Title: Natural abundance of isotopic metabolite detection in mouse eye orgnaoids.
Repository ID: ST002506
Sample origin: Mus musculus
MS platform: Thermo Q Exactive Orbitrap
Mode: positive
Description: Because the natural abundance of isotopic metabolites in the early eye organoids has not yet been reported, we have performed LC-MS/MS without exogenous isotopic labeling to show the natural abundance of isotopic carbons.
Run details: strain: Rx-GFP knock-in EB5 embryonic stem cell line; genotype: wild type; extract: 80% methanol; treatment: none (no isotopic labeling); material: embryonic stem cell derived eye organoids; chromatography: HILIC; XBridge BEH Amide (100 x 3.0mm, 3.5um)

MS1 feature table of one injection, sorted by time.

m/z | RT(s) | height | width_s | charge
172.980 | 705 | 1.9e5 | 155 | -
242.037 | 705 | 1.6e5 | 181 | -
157.097 | 705 | 1.5e5 | 66 | -
170.081 | 705 | 1.5e5 | 34 | -
158.146 | 705 | 1.4e5 | 71 | -
382.015 | 705 | 1.4e5 | 48 | -
178.024 | 705 | 1.2e5 | 21 | -
177.069 | 705 | 1.2e5 | 34 | -
206.148 | 705 | 1.2e5 | 21 | -
131.099 | 705 | 1.2e5 | 37 | -
115.105 | 705 | 1.1e5 | 10 | -
148.025 | 705 | 1.1e5 | 15 | -
217.104 | 705 | 1.1e5 | 52 | -
148.088 | 705 | 1.1e5 | 16 | -
114.092 | 705 | 9.7e4 | 24 | -
572.965 | 705 | 9.1e4 | 13 | -
187.004 | 707 | 5.3e5 | 26 | -
131.091 | 707 | 2.7e5 | 73 | -
284.994 | 707 | 2.5e5 | 40 | -
137.107 | 707 | 1.6e5 | 39 | -
147.016 | 707 | 1.3e5 | 29 | -
380.028 | 707 | 1.2e5 | 36 | -
179.039 | 707 | 1.2e5 | 34 | -
130.124 | 707 | 1.2e5 | 37 | -
162.105 | 707 | 9.3e4 | 15 | -
138.938 | 708 | 1.4e5 | 27 | -
200.193 | 708 | 1.1e5 | 15 | -
219.143 | 708 | 1.1e5 | 81 | -
105.046 | 710 | 2.0e5 | 23 | -
207.159 | 710 | 1.7e5 | 11 | -
306.977 | 710 | 1.5e5 | 13 | -
121.969 | 710 | 1.4e5 | 50 | -
408.059 | 710 | 1.2e5 | 48 | -
104.963 | 710 | 1.1e5 | 15 | -
105.021 | 710 | 1.0e5 | 18 | -
166.052 | 712 | 9.5e4 | 16 | -
518.016 | 712 | 9.1e4 | 8 | -
464.951 | 713 | 3.5e5 | 82 | -
845.022 | 713 | 3.4e5 | 26 | -
613.986 | 713 | 3.1e5 | 71 | -
